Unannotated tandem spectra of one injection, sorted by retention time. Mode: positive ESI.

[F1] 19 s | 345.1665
87.0445|9
110.0715|6
134.0326|20
180.9040|7
185.0935|7
230.1921|7
234.9971|15
245.1129|7
255.1336|9
312.2661|6
345.1666|100

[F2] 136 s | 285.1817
50.0130|5
55.8981|6
70.0652|7
101.0597|11
168.1014|17
237.7481|8
285.1831|100

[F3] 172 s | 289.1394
62.9823|11
66.0222|5
84.0810|7
90.9766|8
105.0691|6
133.1016|8
177.1284|5
198.9524|5
289.1390|100

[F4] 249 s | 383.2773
143.1369|4
295.9268|4
383.2781|100

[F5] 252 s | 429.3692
69.0703|10
76.0605|5
86.0966|8
94.8803|5
98.0971|7
144.1019|17
146.0274|9
244.1893|7
260.7755|5
286.9736|6
334.2733|7
429.3696|100

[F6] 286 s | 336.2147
53.0157|6
55.0466|6
112.0468|7
336.2159|100

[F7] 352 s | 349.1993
77.0574|6
136.8188|7
197.0318|7
349.2000|100

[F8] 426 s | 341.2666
80.8987|6
86.0601|19
93.9054|6
103.0870|16
123.0417|11
162.8688|8
176.9075|6
341.2669|100

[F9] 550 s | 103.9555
58.0655|11
59.9604|5
62.9295|100

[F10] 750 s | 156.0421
53.9398|5
72.9375|82
74.0969|14
74.9377|7
88.0177|5
90.9477|28
113.9638|100
114.9661|16
115.9639|19
126.9556|9
130.0630|14
131.9745|50
156.0423|97

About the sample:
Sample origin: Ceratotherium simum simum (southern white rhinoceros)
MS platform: Q Exactive
Preparation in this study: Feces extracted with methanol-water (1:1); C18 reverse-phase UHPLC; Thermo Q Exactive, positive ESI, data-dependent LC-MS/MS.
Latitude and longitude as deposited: 32.88 N, 117.23 W
Material: feces
Health: healthy
Sex: female
Extract: methanol-water (1:1)
Setting: zoo
Method: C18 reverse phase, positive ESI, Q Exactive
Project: SD Zoo - Rhino fecal samples 2019
Repository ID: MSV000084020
